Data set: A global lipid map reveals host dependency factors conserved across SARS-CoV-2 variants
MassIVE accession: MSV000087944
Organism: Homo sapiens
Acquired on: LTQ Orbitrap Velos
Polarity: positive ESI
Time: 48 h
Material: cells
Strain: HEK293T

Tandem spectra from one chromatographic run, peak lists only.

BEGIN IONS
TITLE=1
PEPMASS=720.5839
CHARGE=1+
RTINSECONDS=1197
186.079 106
185.078 257
184.074 999
END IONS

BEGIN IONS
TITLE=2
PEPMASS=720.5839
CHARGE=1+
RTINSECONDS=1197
677.478 21
186.026 107
185.054 303
184.037 999
END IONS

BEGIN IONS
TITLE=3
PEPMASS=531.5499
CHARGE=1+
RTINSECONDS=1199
510.770 62
465.551 49
448.961 53
375.989 59
317.086 66
289.324 249
271.314 999
265.274 105
259.315 178
200.018 48
184.074 121
105.001 123
END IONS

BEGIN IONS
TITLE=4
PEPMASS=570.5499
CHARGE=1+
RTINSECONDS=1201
514.604 26
496.598 95
328.361 146
272.330 999
254.302 248
225.213 493
158.167 44
153.148 29
151.101 32
149.104 63
137.095 48
135.093 84
123.101 59
121.141 59
END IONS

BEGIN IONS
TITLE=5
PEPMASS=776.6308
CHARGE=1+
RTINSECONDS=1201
759.366 31
758.583 282
733.559 59
717.696 89
716.678 34
635.506 65
591.644 79
392.355 482
391.354 999
390.345 707
387.315 293
386.340 392
385.341 207
292.341 30
END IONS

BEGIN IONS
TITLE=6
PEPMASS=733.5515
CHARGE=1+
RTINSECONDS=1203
733.553 48
690.510 185
610.544 30
592.532 801
570.550 845
448.284 82
419.219 39
401.208 43
272.298 39
225.222 36
184.074 181
164.009 999
145.999 54
120.967 561
END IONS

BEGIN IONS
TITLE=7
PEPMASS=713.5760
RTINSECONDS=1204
572.653 999
571.688 166
570.650 121
END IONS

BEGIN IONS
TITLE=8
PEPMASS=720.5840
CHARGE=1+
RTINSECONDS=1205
186.079 117
185.078 273
184.074 999
END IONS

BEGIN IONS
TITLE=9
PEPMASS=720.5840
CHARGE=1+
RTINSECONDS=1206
186.049 122
185.050 307
184.073 999
END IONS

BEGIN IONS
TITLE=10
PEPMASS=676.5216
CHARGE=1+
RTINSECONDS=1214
535.511 73
366.270 84
365.266 104
364.264 77
313.266 574
312.263 999
311.259 621
268.292 59
267.288 94
266.285 67
142.949 27
124.939 37
121.102 38
95.086 38
END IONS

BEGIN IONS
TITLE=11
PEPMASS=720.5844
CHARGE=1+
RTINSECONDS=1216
186.079 107
185.078 248
184.074 999
184.050 21
END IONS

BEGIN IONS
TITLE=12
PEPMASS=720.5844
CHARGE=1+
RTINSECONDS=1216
677.520 21
186.026 129
185.010 307
184.017 999
168.001 21
END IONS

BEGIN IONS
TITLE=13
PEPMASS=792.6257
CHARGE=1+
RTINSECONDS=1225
774.704 103
749.532 33
734.615 859
733.450 334
651.579 999
607.586 507
606.619 77
605.623 95
526.389 37
478.400 21
184.036 220
END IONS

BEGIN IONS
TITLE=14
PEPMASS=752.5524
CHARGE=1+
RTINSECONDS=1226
734.583 748
709.456 378
693.465 147
611.532 236
392.302 339
391.308 401
390.329 348
389.325 465
388.323 628
387.420 310
366.284 498
365.278 999
364.295 767
362.328 161
END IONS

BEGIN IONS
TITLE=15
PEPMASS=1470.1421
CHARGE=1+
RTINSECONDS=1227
1411.356 42
1410.654 21
919.783 31
918.769 48
917.746 44
750.679 67
749.755 119
748.626 94
736.720 529
735.653 999
734.612 672
END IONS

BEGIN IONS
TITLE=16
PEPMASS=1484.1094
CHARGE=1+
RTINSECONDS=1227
1184.896 74
1179.806 234
1131.444 365
1117.632 999
985.691 270
984.323 231
842.440 168
766.745 349
757.528 247
750.658 49
748.927 125
745.901 460
718.785 312
551.469 77
END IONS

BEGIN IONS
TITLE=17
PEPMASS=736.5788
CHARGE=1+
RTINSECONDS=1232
186.078 108
185.078 262
184.074 999
END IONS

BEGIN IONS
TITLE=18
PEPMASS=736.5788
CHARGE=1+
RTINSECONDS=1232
186.050 117
185.044 273
184.040 999
END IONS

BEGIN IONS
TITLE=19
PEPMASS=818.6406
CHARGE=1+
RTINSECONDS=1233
760.670 999
758.599 32
677.803 87
677.196 63
633.601 47
578.464 175
184.043 748
END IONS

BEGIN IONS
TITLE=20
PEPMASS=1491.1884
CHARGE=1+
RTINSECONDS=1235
943.579 999
942.068 26
774.596 89
761.410 32
760.562 842
745.641 30
731.594 510
730.699 73
END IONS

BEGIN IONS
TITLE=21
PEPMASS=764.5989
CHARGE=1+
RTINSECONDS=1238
187.082 111
186.079 473
185.078 457
184.095 25
184.074 999
END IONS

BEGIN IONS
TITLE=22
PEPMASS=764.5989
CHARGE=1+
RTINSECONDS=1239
705.404 21
499.416 30
187.097 137
186.107 409
184.995 387
184.010 999
END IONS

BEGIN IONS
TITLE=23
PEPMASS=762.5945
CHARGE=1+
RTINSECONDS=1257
719.541 41
718.597 40
506.350 40
186.019 63
185.036 221
184.056 999
END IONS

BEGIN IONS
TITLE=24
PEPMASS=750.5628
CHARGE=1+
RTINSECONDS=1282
186.079 100
185.078 241
184.074 999
146.983 22
END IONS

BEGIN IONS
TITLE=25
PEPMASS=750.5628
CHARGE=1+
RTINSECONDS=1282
732.822 34
707.597 265
706.582 110
663.512 123
626.594 227
625.677 121
608.800 29
392.376 50
387.287 56
364.360 52
359.361 37
186.093 53
185.150 252
184.076 999
END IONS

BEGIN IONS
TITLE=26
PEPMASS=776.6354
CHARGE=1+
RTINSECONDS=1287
776.642 134
758.626 27
733.517 104
732.517 37
652.561 41
392.287 123
385.252 69
186.017 97
185.032 196
184.021 999
END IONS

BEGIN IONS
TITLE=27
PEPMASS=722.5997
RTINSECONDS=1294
722.600 47
186.079 100
185.078 259
184.074 999
184.050 24
END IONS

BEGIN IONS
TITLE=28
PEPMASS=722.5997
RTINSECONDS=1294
186.071 105
185.064 252
184.061 999
END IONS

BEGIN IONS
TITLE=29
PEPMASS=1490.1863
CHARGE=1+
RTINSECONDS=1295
1431.331 59
953.803 32
929.801 61
928.665 64
927.666 54
784.681 38
770.656 182
760.773 72
759.736 147
758.700 84
746.677 708
745.668 999
744.635 859
720.625 298
END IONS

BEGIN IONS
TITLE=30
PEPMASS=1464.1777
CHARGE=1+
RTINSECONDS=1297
1405.111 43
927.589 84
903.823 34
758.592 115
744.543 681
734.598 123
721.248 34
720.560 999
END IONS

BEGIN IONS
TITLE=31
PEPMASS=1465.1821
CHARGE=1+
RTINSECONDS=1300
1407.235 77
929.840 63
928.878 37
903.734 59
760.673 133
759.736 22
746.678 899
745.796 166
744.621 89
735.675 22
734.580 154
722.638 64
721.673 188
720.591 999
END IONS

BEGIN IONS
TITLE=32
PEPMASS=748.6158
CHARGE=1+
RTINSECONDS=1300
705.515 578
625.657 37
607.591 76
483.221 25
386.321 37
186.032 68
185.037 213
184.049 999
END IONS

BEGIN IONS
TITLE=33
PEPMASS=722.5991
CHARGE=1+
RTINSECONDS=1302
186.105 121
185.090 306
184.093 999
END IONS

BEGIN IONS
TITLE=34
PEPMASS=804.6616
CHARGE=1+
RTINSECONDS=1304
761.511 143
745.516 152
663.536 518
641.554 153
419.311 96
387.282 166
386.279 239
385.276 137
186.079 165
185.078 176
184.074 999
164.009 253
146.982 181
120.967 208
END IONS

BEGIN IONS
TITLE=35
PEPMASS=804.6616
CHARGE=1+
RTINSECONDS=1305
786.651 392
774.734 131
761.667 739
746.725 653
745.642 768
745.001 108
681.803 84
663.716 999
619.687 939
605.675 359
420.478 320
418.443 299
386.347 247
184.099 148
END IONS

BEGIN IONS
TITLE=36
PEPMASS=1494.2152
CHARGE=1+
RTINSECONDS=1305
1435.390 38
1434.662 29
931.772 52
930.783 73
929.856 50
762.733 74
761.741 169
760.674 90
748.707 482
747.705 999
746.678 658
END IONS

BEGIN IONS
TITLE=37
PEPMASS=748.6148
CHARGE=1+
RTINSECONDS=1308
186.080 105
185.082 259
184.088 999
END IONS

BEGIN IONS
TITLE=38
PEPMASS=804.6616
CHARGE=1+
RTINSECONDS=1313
786.613 136
746.614 24
663.552 80
619.568 40
605.581 25
523.447 32
415.297 545
390.271 999
292.324 28
END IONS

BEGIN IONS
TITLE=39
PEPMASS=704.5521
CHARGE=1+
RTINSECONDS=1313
366.271 72
365.266 111
364.266 93
341.297 757
340.294 999
339.291 657
315.284 88
314.279 161
313.277 80
268.294 70
267.288 151
266.284 116
184.075 225
95.086 62
END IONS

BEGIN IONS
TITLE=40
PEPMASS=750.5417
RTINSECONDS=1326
750.544 293
707.502 999
609.525 278
587.543 289
441.240 176
412.261 61
305.285 109
265.254 42
184.074 50
164.009 786
145.999 90
120.967 313
109.102 43
95.086 55
END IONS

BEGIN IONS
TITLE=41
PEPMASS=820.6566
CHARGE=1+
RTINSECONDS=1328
802.724 46
777.597 28
776.646 26
762.662 999
761.670 526
760.797 90
679.710 170
678.746 20
635.608 188
184.078 98
END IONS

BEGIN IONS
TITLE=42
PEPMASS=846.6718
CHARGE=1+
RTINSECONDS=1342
788.663 334
787.750 32
786.553 45
705.559 270
661.626 999
END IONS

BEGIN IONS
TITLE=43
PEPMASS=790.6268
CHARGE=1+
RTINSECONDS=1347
186.079 54
185.078 200
184.074 999
END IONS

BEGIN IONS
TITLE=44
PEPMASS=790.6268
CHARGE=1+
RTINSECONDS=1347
747.570 67
746.464 37
534.388 23
508.371 40
506.303 109
441.405 33
186.070 51
185.065 224
184.051 999
END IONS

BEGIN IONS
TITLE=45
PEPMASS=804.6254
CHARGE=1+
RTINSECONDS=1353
786.686 63
746.637 999
745.807 295
744.863 27
605.625 254
413.358 187
392.360 360
185.093 39
184.060 182
END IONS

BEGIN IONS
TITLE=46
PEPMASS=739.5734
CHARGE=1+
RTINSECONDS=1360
696.623 759
695.634 999
694.998 66
577.657 175
576.666 175
561.701 67
560.702 88
559.647 314
558.630 527
483.436 46
400.341 105
265.322 137
264.311 554
163.997 52
END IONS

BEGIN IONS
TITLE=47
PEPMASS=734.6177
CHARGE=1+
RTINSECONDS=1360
636.632 156
614.688 40
593.619 999
555.538 70
537.576 27
494.414 36
313.196 22
184.051 139
END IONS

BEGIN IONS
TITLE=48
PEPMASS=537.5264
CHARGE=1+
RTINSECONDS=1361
519.474 106
297.259 377
282.308 97
281.216 999
263.301 236
257.183 84
239.252 156
225.191 284
155.137 194
141.188 140
137.154 51
127.135 103
123.163 76
113.137 54
END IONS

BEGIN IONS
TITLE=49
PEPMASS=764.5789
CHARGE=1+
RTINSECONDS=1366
721.518 193
623.541 71
601.557 50
586.594 45
481.270 37
280.265 104
279.269 43
264.270 63
262.254 999
250.254 109
185.078 53
184.074 224
164.009 195
120.967 114
END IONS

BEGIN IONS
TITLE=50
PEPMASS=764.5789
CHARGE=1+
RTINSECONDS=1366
721.513 999
641.577 53
639.607 31
623.609 71
602.615 266
601.661 40
586.612 120
584.576 806
583.484 26
572.563 43
386.201 39
264.245 38
262.223 565
183.994 97
END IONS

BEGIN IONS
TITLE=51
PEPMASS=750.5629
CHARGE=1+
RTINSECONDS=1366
707.501 141
626.588 52
609.526 77
587.542 44
439.227 26
307.301 34
186.079 93
185.078 275
184.074 999
164.009 132
146.982 43
145.998 26
120.967 80
95.086 27
END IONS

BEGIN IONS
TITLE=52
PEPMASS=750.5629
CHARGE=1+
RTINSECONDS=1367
732.665 54
707.503 999
663.614 43
627.533 41
626.610 264
625.578 174
609.622 178
607.621 36
603.628 53
414.266 34
392.383 40
364.320 55
185.038 174
184.014 687
END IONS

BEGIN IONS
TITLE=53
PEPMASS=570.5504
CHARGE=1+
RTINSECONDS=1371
552.596 27
496.542 86
328.400 129
299.283 343
272.333 999
254.303 231
225.219 482
163.202 34
149.165 71
137.070 48
135.089 97
125.155 37
123.104 62
121.164 48
END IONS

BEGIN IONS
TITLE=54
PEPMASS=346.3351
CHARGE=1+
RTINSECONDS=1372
272.320 999
271.339 172
254.320 605
253.282 90
163.147 51
149.126 109
136.117 62
135.072 244
121.093 219
109.100 51
98.134 56
96.110 52
95.088 109
81.071 89
END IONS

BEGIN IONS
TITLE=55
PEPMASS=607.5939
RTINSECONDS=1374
590.570 761
589.622 154
572.595 841
571.619 82
570.930 61
551.341 999
495.260 150
348.396 190
347.423 319
346.392 210
342.422 38
301.316 256
300.327 367
299.249 230
END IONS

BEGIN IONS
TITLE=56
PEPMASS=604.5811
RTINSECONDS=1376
587.608 244
586.549 809
574.538 112
569.517 212
568.450 22
347.318 42
345.348 171
340.379 73
300.288 24
299.266 186
282.268 98
265.334 41
264.276 999
252.225 23
END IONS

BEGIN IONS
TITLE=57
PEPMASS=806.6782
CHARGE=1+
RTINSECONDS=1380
788.590 228
665.762 66
551.476 42
497.366 105
422.385 94
421.356 179
420.391 111
418.349 83
415.374 596
392.336 999
387.301 45
386.385 71
385.387 31
294.289 40
END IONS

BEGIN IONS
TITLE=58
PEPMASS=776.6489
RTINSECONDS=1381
733.561 870
732.525 22
653.681 40
635.591 124
483.274 49
465.313 21
414.382 61
186.035 40
185.038 205
184.033 999
END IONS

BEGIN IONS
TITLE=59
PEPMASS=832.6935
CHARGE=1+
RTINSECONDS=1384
814.641 258
789.660 104
788.692 108
774.655 420
773.600 447
772.677 289
691.647 464
647.595 451
551.469 69
523.471 147
493.380 114
492.491 223
418.270 999
415.278 492
END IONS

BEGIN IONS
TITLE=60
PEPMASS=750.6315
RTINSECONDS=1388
750.637 33
186.079 103
185.078 253
184.074 999
END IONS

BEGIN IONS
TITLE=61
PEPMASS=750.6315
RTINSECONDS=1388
186.052 145
185.052 293
184.049 999
END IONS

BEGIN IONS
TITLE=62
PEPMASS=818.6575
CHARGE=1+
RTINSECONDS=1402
186.027 37
185.029 164
184.004 999
END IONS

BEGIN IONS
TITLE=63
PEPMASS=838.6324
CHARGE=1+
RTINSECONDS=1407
838.635 67
779.558 174
778.604 129
655.563 530
654.610 350
653.607 111
652.604 25
633.585 399
467.255 47
146.983 999
END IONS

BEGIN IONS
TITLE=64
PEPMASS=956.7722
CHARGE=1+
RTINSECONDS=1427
956.766 999
885.647 91
644.115 65
612.914 85
518.792 59
469.809 58
460.770 56
440.151 61
279.242 65
264.271 177
195.018 56
184.074 172
143.943 55
128.165 54
END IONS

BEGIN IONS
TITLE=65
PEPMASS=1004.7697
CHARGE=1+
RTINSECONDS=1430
723.497 177
625.520 999
603.538 838
597.489 120
575.507 98
459.250 54
441.240 78
430.272 98
428.257 40
402.240 962
304.263 74
282.281 144
265.254 83
120.967 719
END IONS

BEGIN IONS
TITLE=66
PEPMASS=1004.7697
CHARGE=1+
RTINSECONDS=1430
723.732 999
697.465 30
695.497 76
625.547 117
430.277 43
428.238 22
402.438 725
END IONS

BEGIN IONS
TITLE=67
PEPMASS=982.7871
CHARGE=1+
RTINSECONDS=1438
963.368 592
789.591 417
750.961 463
308.301 999
288.035 436
265.027 422
186.778 361
184.074 651
179.930 341
157.054 408
END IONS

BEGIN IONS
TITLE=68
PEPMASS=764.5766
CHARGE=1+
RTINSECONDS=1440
640.604 999
618.619 22
600.610 41
184.074 36
146.983 363
END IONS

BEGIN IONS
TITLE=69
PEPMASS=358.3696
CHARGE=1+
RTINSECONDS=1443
340.405 999
338.759 106
298.327 52
283.276 87
282.185 43
271.024 53
269.729 90
266.273 64
256.323 61
247.274 100
191.212 39
185.189 114
147.122 73
106.131 223
END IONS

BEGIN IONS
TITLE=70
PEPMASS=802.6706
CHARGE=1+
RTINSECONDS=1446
802.662 999
760.640 23
759.595 34
185.066 53
184.064 767
END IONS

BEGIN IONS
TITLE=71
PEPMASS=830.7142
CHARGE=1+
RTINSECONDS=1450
186.079 57
185.078 176
184.074 999
167.980 25
END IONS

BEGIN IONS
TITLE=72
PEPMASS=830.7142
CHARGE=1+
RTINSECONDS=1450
812.798 21
787.591 263
786.691 53
770.678 33
689.662 51
668.706 107
668.087 36
186.023 32
185.006 158
184.014 999
END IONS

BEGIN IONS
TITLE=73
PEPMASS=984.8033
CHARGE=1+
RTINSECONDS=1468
984.800 999
967.833 63
953.943 58
938.710 40
905.858 41
902.847 46
899.342 33
896.866 36
838.694 97
836.464 41
733.658 32
703.724 36
623.342 32
292.692 42
END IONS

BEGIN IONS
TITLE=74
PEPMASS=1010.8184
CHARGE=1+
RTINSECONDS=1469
970.900 564
953.172 525
893.732 529
428.247 501
320.844 510
308.296 999
279.116 460
237.032 520
189.860 449
151.973 428
143.902 402
102.096 566
END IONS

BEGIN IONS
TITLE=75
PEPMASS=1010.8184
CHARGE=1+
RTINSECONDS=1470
951.771 313
866.847 999
837.775 271
729.654 286
728.464 492
701.587 296
699.586 435
432.307 382
431.442 360
428.211 420
404.369 253
403.243 280
310.319 328
308.357 553
END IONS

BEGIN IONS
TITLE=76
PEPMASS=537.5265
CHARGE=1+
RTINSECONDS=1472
519.765 118
299.365 100
297.271 413
282.262 113
281.166 999
263.261 329
239.216 177
225.168 394
169.055 152
155.107 235
141.171 274
137.025 92
127.054 228
99.089 95
END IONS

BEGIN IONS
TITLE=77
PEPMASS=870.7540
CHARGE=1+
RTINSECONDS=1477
870.755 37
812.744 269
812.041 117
810.815 21
794.733 999
793.531 41
650.640 83
632.680 186
184.068 80
END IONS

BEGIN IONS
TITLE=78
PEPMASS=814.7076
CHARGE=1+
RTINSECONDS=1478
508.285 32
425.857 32
348.171 29
325.329 34
266.278 60
265.274 214
264.271 230
255.854 36
204.005 31
185.078 65
184.074 999
142.887 31
135.076 28
125.000 35
END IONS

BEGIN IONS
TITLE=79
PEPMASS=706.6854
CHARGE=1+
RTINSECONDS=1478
690.920 55
607.154 50
581.123 55
580.368 55
561.893 52
461.393 50
411.273 47
356.355 48
261.294 48
184.074 999
163.029 46
128.160 62
121.050 45
102.134 47
END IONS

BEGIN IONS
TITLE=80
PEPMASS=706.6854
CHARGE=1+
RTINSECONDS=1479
688.607 774
662.827 137
648.670 989
646.776 338
630.674 967
580.536 964
579.477 126
565.590 491
547.622 164
454.262 149
433.333 109
354.334 105
309.366 115
184.124 999
END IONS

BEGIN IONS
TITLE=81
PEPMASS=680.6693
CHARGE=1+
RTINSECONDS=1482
663.531 982
662.637 999
644.676 115
623.915 128
622.518 801
620.381 277
604.537 596
593.641 112
561.573 188
537.724 333
381.085 114
330.373 448
324.185 109
323.314 123
END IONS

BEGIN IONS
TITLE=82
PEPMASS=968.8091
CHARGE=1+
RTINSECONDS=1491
951.102 446
950.434 281
932.974 248
910.649 337
909.784 759
908.736 224
894.128 181
886.715 999
883.742 322
881.866 299
852.769 274
824.890 181
685.638 287
654.827 263
END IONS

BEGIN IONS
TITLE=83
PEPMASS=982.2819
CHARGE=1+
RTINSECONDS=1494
577.083 298
514.170 293
428.227 385
360.033 496
359.030 984
357.072 480
349.113 431
299.064 999
283.264 283
252.071 295
239.098 397
225.046 572
221.086 624
149.046 677
END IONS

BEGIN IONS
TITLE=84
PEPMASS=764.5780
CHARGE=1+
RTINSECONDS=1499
746.545 320
677.253 90
583.189 66
562.616 67
522.153 65
500.457 64
476.171 63
187.083 63
184.074 296
169.204 59
152.967 59
102.128 999
101.928 70
98.943 62
END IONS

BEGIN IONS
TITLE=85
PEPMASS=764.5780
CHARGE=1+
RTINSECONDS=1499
748.658 109
747.597 160
746.601 999
745.625 678
727.468 76
721.479 206
706.378 185
705.470 95
688.909 110
663.450 217
640.750 199
623.612 247
579.585 132
184.026 80
END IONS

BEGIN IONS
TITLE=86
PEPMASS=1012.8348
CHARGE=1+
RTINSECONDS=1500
995.676 413
994.954 999
954.818 693
953.798 497
952.933 407
930.657 690
850.999 540
830.663 748
774.639 371
703.700 344
605.498 388
589.697 360
430.226 436
428.310 371
END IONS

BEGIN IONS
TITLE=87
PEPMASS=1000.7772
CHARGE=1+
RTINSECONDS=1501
1000.768 999
984.870 21
983.887 82
982.770 571
981.876 67
941.842 32
918.699 26
915.517 24
910.752 62
868.734 98
856.717 21
764.587 95
736.681 30
504.488 43
END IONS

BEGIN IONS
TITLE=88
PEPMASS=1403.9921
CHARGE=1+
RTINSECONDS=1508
1386.485 999
1360.450 289
1359.054 255
1345.918 234
1044.744 218
1041.875 265
877.623 387
851.879 497
849.604 278
831.597 233
825.467 459
810.509 497
603.840 366
547.732 243
END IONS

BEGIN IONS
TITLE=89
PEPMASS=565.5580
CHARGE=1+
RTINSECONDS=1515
547.709 82
481.692 43
309.930 40
309.258 999
297.331 658
280.747 29
257.250 102
239.286 325
207.251 30
197.212 291
183.217 240
169.220 422
155.168 313
141.080 333
END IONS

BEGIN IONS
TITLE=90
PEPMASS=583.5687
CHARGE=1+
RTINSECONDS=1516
583.575 519
566.507 218
565.597 999
564.598 57
547.687 69
525.551 57
523.602 68
495.443 73
450.473 64
439.404 68
341.372 74
313.322 362
312.373 100
311.254 60
END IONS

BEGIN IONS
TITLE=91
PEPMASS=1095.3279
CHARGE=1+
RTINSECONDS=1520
1077.937 749
1077.202 245
1037.798 208
1036.862 638
1035.916 593
813.379 391
810.795 251
787.705 264
785.626 932
757.722 272
729.669 376
519.337 250
491.346 999
458.155 221
END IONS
